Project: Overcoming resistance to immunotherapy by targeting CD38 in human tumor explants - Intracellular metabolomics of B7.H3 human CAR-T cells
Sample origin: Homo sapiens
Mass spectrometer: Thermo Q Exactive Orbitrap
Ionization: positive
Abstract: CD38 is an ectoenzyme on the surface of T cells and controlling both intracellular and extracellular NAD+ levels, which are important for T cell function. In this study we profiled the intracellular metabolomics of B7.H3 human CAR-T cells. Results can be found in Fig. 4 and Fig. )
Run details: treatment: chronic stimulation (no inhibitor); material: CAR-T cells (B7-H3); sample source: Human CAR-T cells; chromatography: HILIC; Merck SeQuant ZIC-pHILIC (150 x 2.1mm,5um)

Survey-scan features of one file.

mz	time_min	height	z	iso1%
115.087	12.58	7.3e5	-	-
319.078	12.60	4.2e5	1	13
208.046	12.64	2.5e5	-	-
212.104	12.66	2.0e5	-	-
144.102	12.74	9.6e5	1	9
744.772	12.83	2.0e5	-	-
218.114	12.87	3.2e5	-	-
261.121	12.89	4.5e5	-	-
309.080	12.95	1.8e6	1	7
524.000	12.99	3.4e5	1	12
162.962	13.11	2.7e5	-	-
184.944	13.11	2.5e5	-	-
203.103	13.25	5.6e5	1	10
177.079	13.29	2.7e5	-	-
178.085	13.33	2.7e5	-	-
388.175	13.35	2.8e5	-	-
159.077	13.35	2.4e5	-	-
127.050	13.35	2.4e5	-	-
779.519	13.35	2.4e5	-	-
255.065	13.35	2.1e5	-	-
147.077	13.39	5.1e5	-	-
714.728	13.39	4.4e5	-	-
177.080	13.39	2.6e5	-	-
246.182	13.45	1.4e6	1	11
714.811	13.45	4.2e5	-	-
779.611	13.45	3.1e5	-	-
714.561	13.47	4.0e5	3	69
84.045	13.51	5.3e5	-	-
102.068	13.51	3.2e5	-	-
714.477	13.51	2.4e5	2	97
101.067	13.51	2.3e5	-	-
715.062	13.51	2.1e5	-	-
89.071	13.55	5.7e5	-	-
179.049	13.55	2.6e5	-	-
130.087	13.57	1.8e6	1	8
136.100	13.57	6.6e5	-	-
137.117	13.57	6.3e5	-	-
714.644	13.57	4.7e5	-	-
154.130	13.57	3.4e5	-	-
73.076	13.57	2.1e5	-	-
248.124	13.59	5.9e5	-	-
90.055	13.59	5.7e5	-	-
88.087	13.59	4.5e5	-	-
199.091	13.61	4.6e5	-	-
118.050	13.61	2.2e5	-	-
218.187	13.63	1.7e6	1	11
779.703	13.63	2.2e5	-	-
154.124	13.65	1.3e6	-	-
90.095	13.65	6.4e5	-	-
101.075	13.71	2.2e5	-	-
135.088	13.73	5.5e5	-	-
344.059	13.73	2.1e5	-	-
205.119	13.78	3.8e5	-	-
235.093	13.80	6.6e5	1	12
187.108	13.80	2.4e5	-	-
779.519	13.80	2.1e5	-	-
188.103	13.92	2.2e5	-	-
168.139	13.94	6.0e5	-	-
174.149	13.94	2.2e5	-	-
175.111	13.96	3.3e5	-	-
199.144	13.96	2.5e5	-	-
138.106	13.98	7.4e5	-	-
714.894	13.98	3.3e5	-	-
779.429	13.98	2.3e5	-	-
304.900	14.00	2.8e5	-	-
175.111	14.04	5.8e5	-	-
175.108	14.04	2.6e5	-	-
197.101	14.08	2.9e5	-	-
157.109	14.08	2.1e5	-	-
167.104	14.10	1.2e6	-	-
130.098	14.10	1.0e6	-	-
172.108	14.10	2.2e5	-	-
176.117	14.12	1.5e6	-	-
122.085	14.12	9.3e5	-	-
158.093	14.12	9.3e5	-	-
207.109	14.12	4.7e5	-	-
138.106	14.14	1.4e6	-	-
116.071	14.14	6.0e5	-	-
175.130	14.14	2.7e5	-	-
167.117	14.14	2.4e5	-	-
229.091	14.14	2.2e5	-	-
112.087	14.16	4.7e5	-	-
187.132	14.18	6.7e5	-	-
185.134	14.18	6.7e5	-	-
263.105	14.18	3.2e5	-	-
185.116	14.20	4.6e5	-	-
116.082	14.20	3.8e5	-	-
75.076	14.20	3.1e5	-	-
185.194	14.20	2.5e5	-	-
185.121	14.22	1.1e6	-	-
382.878	14.22	2.5e5	-	-
136.103	14.22	2.4e5	-	-
185.136	14.24	1.1e6	-	-
709.935	14.28	2.6e5	-	-
120.095	14.34	5.9e5	-	-
156.077	14.36	3.9e5	-	-
229.130	14.41	3.9e5	-	-
83.061	14.51	1.8e6	-	-
189.135	14.53	3.9e5	-	-
202.119	14.53	3.5e5	-	-
235.093	14.71	1.3e6	1	8
204.098	14.77	3.1e5	-	-
400.888	14.79	2.5e5	-	-
236.124	14.83	2.8e5	-	-
176.103	14.91	2.8e5	-	-
129.066	15.03	5.9e5	-	-
147.077	15.05	1.3e6	-	-
221.114	15.05	7.2e5	1	8
203.103	15.19	6.5e5	-	-
136.062	15.19	3.2e5	-	-
247.094	15.37	2.0e5	-	-
262.889	15.39	5.0e5	-	-
284.197	15.41	3.7e5	-	-
284.871	15.41	3.5e5	-	-
257.933	15.43	9.4e5	-	-
119.082	15.65	1.7e6	1	5
322.911	15.87	3.5e5	-	-
236.124	16.25	2.9e5	-	-
261.121	16.41	5.0e5	1	16
351.938	16.59	2.9e5	-	-
131.163	16.83	3.7e5	-	-
290.269	16.83	2.9e5	1	17
184.206	16.83	2.9e5	-	-
230.212	16.83	2.3e5	-	-
375.938	16.89	2.0e5	-	-
164.103	16.93	7.2e5	-	-
88.076	17.15	1.2e6	-	-
75.055	17.15	4.5e5	-	-
202.181	17.27	6.3e5	-	-
194.118	17.27	4.1e5	-	-
380.875	17.27	3.8e5	-	-
128.144	17.27	3.2e5	-	-
203.220	17.27	2.7e5	-	-
173.118	17.27	2.6e5	-	-
216.196	17.27	2.4e5	-	-
446.847	17.27	2.1e5	-	-
202.922	17.27	2.1e5	-	-
220.183	17.27	2.0e5	-	-
143.040	17.35	1.4e6	1	4
149.024	17.35	8.7e5	-	-
374.904	17.35	5.1e5	1	19
105.066	17.35	4.2e5	-	-
244.933	17.35	3.4e5	-	-
296.926	17.35	3.2e5	-	-
197.017	17.35	3.1e5	-	-
198.001	17.35	2.8e5	-	-
119.040	17.35	2.5e5	-	-
250.051	17.35	2.3e5	-	-
297.961	17.35	2.0e5	-	-
148.061	17.37	1.1e6	-	-
135.077	17.37	9.1e5	-	-
344.893	17.39	2.4e5	1	20
243.065	17.41	2.2e5	-	-
88.076	17.47	1.1e6	-	-
165.081	17.47	5.6e5	-	-
135.077	17.49	1.2e6	1	5
269.061	17.49	6.8e5	-	-
165.080	17.49	6.1e5	-	-
165.097	17.49	2.7e5	-	-
266.915	17.49	2.4e5	-	-
166.085	17.51	6.2e5	-	-
144.077	17.51	2.5e5	-	-
147.077	17.55	3.3e5	-	-
296.072	17.57	2.0e5	-	-
165.093	17.59	4.8e5	-	-
191.084	17.65	3.4e5	-	-
194.115	17.67	1.3e6	-	-
140.972	17.69	5.5e5	-	-
250.178	17.69	3.0e5	-	-
128.965	17.74	3.0e5	-	-
128.916	17.76	9.5e5	-	-
381.905	17.78	2.4e5	-	-
128.946	17.82	8.5e5	-	-
128.963	17.82	7.2e5	-	-
811.803	17.82	6.9e5	-	-
833.786	17.82	5.1e5	-	-
601.848	17.82	3.1e5	-	-
84.964	17.82	2.1e5	-	-
398.886	17.84	1.9e6	-	-
128.947	17.84	1.5e6	-	-
128.992	17.84	1.3e6	-	-
234.930	17.84	1.2e6	-	-
448.851	17.84	8.9e5	-	-
718.803	17.84	8.7e5	-	-
780.803	17.84	7.5e5	-	-
727.822	17.84	7.4e5	-	-
791.794	17.84	5.8e5	-	-
895.786	17.84	5.4e5	-	-
802.785	17.84	5.3e5	-	-
729.794	17.84	4.9e5	-	-
526.832	17.84	4.9e5	-	-
758.821	17.84	4.8e5	-	-
593.833	17.84	4.7e5	-	-
633.851	17.84	4.5e5	-	-
106.972	17.84	4.4e5	-	-
615.814	17.84	4.4e5	-	-
292.921	17.84	4.2e5	-	-
687.802	17.84	4.0e5	-	-
699.797	17.84	3.9e5	-	-
946.794	17.84	3.6e5	-	-
656.803	17.84	3.2e5	-	-
700.798	17.84	3.2e5	-	-
907.780	17.84	3.2e5	-	-
235.013	17.84	3.1e5	-	-
504.851	17.84	2.9e5	-	-
761.797	17.84	2.6e5	-	-
413.267	17.84	2.4e5	-	-
316.907	17.84	2.4e5	-	-
72.757	17.84	2.1e5	-	-
805.761	17.84	2.1e5	-	-
610.866	17.86	1.2e6	-	-
105.043	17.86	9.0e5	-	-
274.936	17.86	8.0e5	-	-
769.812	17.86	5.9e5	-	-
169.980	17.86	5.3e5	-	-
499.829	17.86	4.8e5	-	-
519.839	17.86	3.7e5	-	-
862.812	17.86	3.5e5	-	-
674.838	17.86	3.5e5	-	-
442.902	17.86	3.1e5	-	-
660.780	17.86	2.4e5	-	-
275.031	17.86	2.4e5	-	-
817.722	17.86	2.3e5	-	-
694.848	17.88	1.4e6	-	-
778.831	17.88	8.6e5	-	-
128.937	17.88	7.8e5	-	-
358.918	17.88	7.5e5	-	-
696.821	17.88	6.0e5	-	-
128.971	17.88	5.4e5	-	-
866.760	17.88	5.2e5	-	-
932.704	17.88	5.1e5	-	-
717.833	17.88	5.0e5	1	50
875.776	17.88	4.8e5	-	-
634.820	17.88	4.6e5	-	-
842.803	17.88	4.2e5	-	-
541.820	17.88	4.0e5	-	-
910.722	17.88	3.8e5	-	-
594.834	17.88	3.2e5	-	-
824.766	17.88	2.8e5	-	-
937.777	17.88	2.5e5	-	-
142.967	17.88	2.3e5	-	-
186.957	17.88	2.2e5	-	-
884.795	17.90	1.7e6	1	11
742.759	17.90	1.3e6	-	-
707.812	17.90	8.8e5	-	-
853.794	17.90	6.3e5	-	-
950.739	17.90	5.5e5	-	-
886.766	17.90	5.1e5	-	-
487.869	17.90	5.0e5	-	-
990.759	17.90	5.0e5	-	-
855.766	17.90	4.5e5	-	-
488.870	17.90	4.0e5	-	-
731.753	17.90	3.8e5	-	-
917.766	17.90	3.7e5	-	-
550.839	17.90	3.4e5	-	-
793.766	17.90	3.3e5	-	-
359.896	17.90	3.2e5	-	-
484.896	17.90	2.6e5	-	-
848.720	17.90	2.6e5	-	-
292.877	17.90	2.1e5	-	-
435.856	17.90	2.0e5	-	-
242.285	17.91	1.4e6	1	20
826.740	17.91	1.3e6	-	-
844.776	17.91	1.2e6	-	-
665.821	17.91	8.3e5	-	-
581.839	17.91	6.0e5	-	-
866.726	17.91	5.9e5	-	-
170.951	17.91	5.8e5	-	-
605.793	17.91	5.4e5	-	-
623.829	17.91	5.0e5	-	-
870.703	17.91	5.0e5	-	-
864.785	17.91	4.5e5	-	-
645.811	17.91	4.4e5	-	-
711.757	17.91	4.2e5	-	-
667.793	17.91	3.5e5	-	-
561.829	17.91	3.4e5	-	-
739.816	17.91	3.3e5	-	-
248.931	17.91	3.1e5	-	-
616.815	17.91	2.7e5	-	-
75.201	17.91	2.1e5	-	-
634.851	17.91	2.1e5	-	-
298.922	17.91	2.0e5	-	-
928.760	17.93	1.0e6	-	-
212.033	17.93	9.5e5	-	-
274.924	17.93	7.5e5	-	-
340.904	17.93	5.6e5	-	-
102.974	17.93	4.6e5	-	-
678.772	17.93	4.2e5	-	-
685.830	17.93	3.9e5	-	-
583.811	17.93	3.8e5	-	-
625.790	17.93	3.8e5	-	-
876.276	17.93	2.7e5	-	-
302.906	17.93	2.3e5	-	-
698.766	17.95	1.6e6	-	-
128.914	17.95	1.3e6	-	-
274.926	17.95	9.1e5	-	-
234.928	17.95	7.8e5	-	-
749.802	17.95	5.7e5	-	-
954.684	17.95	5.2e5	-	-
813.776	17.95	5.1e5	-	-
643.839	17.95	4.8e5	-	-
466.843	17.95	4.2e5	-	-
317.916	17.95	4.1e5	-	-
286.928	17.95	3.8e5	-	-
234.934	17.95	3.6e5	-	-
572.807	17.95	3.5e5	-	-
740.785	17.95	3.1e5	-	-
835.758	17.95	3.1e5	-	-
234.821	17.95	3.0e5	-	-
104.008	17.95	3.0e5	-	-
721.778	17.95	2.9e5	-	-
209.973	17.95	2.8e5	-	-
247.202	17.95	2.2e5	-	-
274.788	17.95	2.2e5	-	-
968.778	17.97	9.0e5	-	-
612.838	17.97	4.5e5	-	-
603.821	17.97	4.2e5	-	-
709.785	17.97	4.1e5	-	-
771.784	17.97	3.5e5	-	-
700.768	17.97	2.5e5	-	-
378.880	17.97	2.4e5	-	-
442.876	17.97	2.1e5	-	-
865.287	17.97	2.0e5	-	-
128.972	18.01	3.4e5	-	-
166.975	18.01	2.8e5	-	-
413.267	18.01	2.4e5	-	-
128.993	18.03	9.9e5	-	-
128.938	18.03	4.1e5	-	-
128.916	18.07	6.8e5	-	-
180.964	18.07	5.6e5	-	-
128.950	18.09	1.6e6	-	-
250.178	18.13	3.0e5	-	-
186.944	18.16	2.3e5	-	-
163.072	18.18	2.2e5	-	-
356.856	18.26	1.3e6	1	5
140.972	18.26	3.9e5	-	-
674.749	18.26	2.1e5	-	-
608.778	18.26	2.0e5	-	-
396.849	18.28	9.7e5	-	-
462.821	18.28	7.5e5	-	-
502.814	18.28	4.2e5	-	-
568.786	18.28	4.1e5	-	-
418.857	18.28	2.8e5	-	-
224.913	18.28	2.5e5	-	-
524.822	18.28	2.2e5	-	-
546.805	18.28	2.0e5	-	-
440.839	18.30	2.3e5	-	-
518.788	18.30	2.1e5	-	-
584.760	18.30	2.1e5	-	-
78.956	18.32	1.0e6	-	-
184.920	18.34	1.6e6	-	-
296.918	18.34	1.1e6	-	-
74.097	18.34	6.1e5	-	-
212.936	18.34	5.6e5	-	-
81.045	18.34	4.4e5	-	-
334.875	18.34	4.3e5	-	-
268.903	18.34	2.5e5	-	-
95.061	18.34	2.5e5	-	-
112.087	18.34	2.3e5	-	-
79.990	18.34	2.1e5	-	-
372.831	18.38	6.3e5	-	-
478.795	18.38	3.7e5	-	-
306.859	18.40	9.3e5	-	-
94.930	18.40	4.3e5	-	-
210.090	18.40	3.5e5	-	-
494.769	18.40	2.2e5	-	-
412.823	18.42	4.8e5	-	-
176.876	18.42	4.1e5	-	-
266.866	18.44	1.1e6	-	-
200.894	18.44	4.0e5	-	-
282.840	18.44	3.8e5	-	-
322.833	18.44	3.7e5	-	-
388.805	18.44	3.4e5	-	-
428.797	18.44	2.6e5	-	-
149.024	18.58	6.1e5	1	11
168.139	18.74	4.6e5	-	-
380.875	18.90	1.6e6	-	-
446.847	18.90	1.1e6	-	-
152.048	18.90	7.1e5	1	6
144.982	18.90	7.1e5	-	-
194.116	18.90	6.6e5	1	13
486.840	18.90	6.3e5	-	-
202.181	18.90	5.8e5	-	-
228.196	18.90	5.5e5	-	-
552.813	18.90	5.3e5	-	-
146.154	18.90	4.9e5	1	9
208.939	18.90	4.3e5	-	-
424.865	18.90	4.2e5	-	-
129.139	18.90	4.2e5	-	-
402.883	18.90	3.6e5	-	-
146.981	18.90	2.9e5	-	-
314.903	18.90	2.5e5	-	-
169.134	18.90	2.4e5	-	-
486.866	18.90	2.4e5	-	-
508.848	18.90	2.3e5	-	-
216.196	18.90	2.3e5	-	-
530.831	18.90	2.2e5	-	-
220.183	18.90	2.2e5	-	-
173.118	18.90	2.1e5	-	-
290.269	18.90	2.1e5	-	-
